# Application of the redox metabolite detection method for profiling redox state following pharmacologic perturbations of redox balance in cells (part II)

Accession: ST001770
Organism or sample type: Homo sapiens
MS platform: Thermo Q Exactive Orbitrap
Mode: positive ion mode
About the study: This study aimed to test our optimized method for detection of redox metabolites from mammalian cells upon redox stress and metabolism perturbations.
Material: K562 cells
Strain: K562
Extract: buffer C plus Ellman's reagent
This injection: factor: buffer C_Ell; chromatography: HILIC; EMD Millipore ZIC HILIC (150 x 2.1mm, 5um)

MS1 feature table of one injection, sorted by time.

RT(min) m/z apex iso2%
7.54 220.133 5.8e4 -
7.58 189.087 3.4e5 -
7.58 464.373 1.7e5 -
7.58 374.062 1.5e5 -
7.58 161.092 1.4e5 -
7.58 159.149 1.2e5 -
7.58 128.070 8.4e4 -
7.58 360.362 8.1e4 -
7.58 133.061 7.7e4 -
7.58 186.076 7.7e4 -
7.58 185.165 7.6e4 -
7.58 344.227 7.1e4 -
7.62 224.059 2.7e5 -
7.62 431.384 1.7e5 -
7.62 235.128 1.5e5 -
7.62 146.092 1.0e5 -
7.62 209.069 9.2e4 -
7.62 436.341 8.5e4 -
7.62 120.081 7.0e4 -
7.62 448.085 6.8e4 -
7.62 156.987 6.5e4 -
7.65 233.063 5.1e5 -
7.65 276.144 2.9e5 -
7.65 340.267 2.3e5 -
7.65 328.011 2.0e5 -
7.65 162.102 1.9e5 -
7.65 448.363 1.5e5 -
7.65 97.991 1.2e5 -
7.65 102.091 1.2e5 -
7.65 230.006 1.1e5 -
7.65 235.169 1.0e5 -
7.65 144.065 9.0e4 -
7.65 198.128 8.9e4 -
7.65 488.357 8.1e4 -
7.65 787.601 7.8e4 -
7.65 300.201 7.5e4 -
7.65 219.084 7.3e4 -
7.65 116.107 6.8e4 -
7.65 415.009 5.4e4 -
7.65 169.133 5.3e4 -
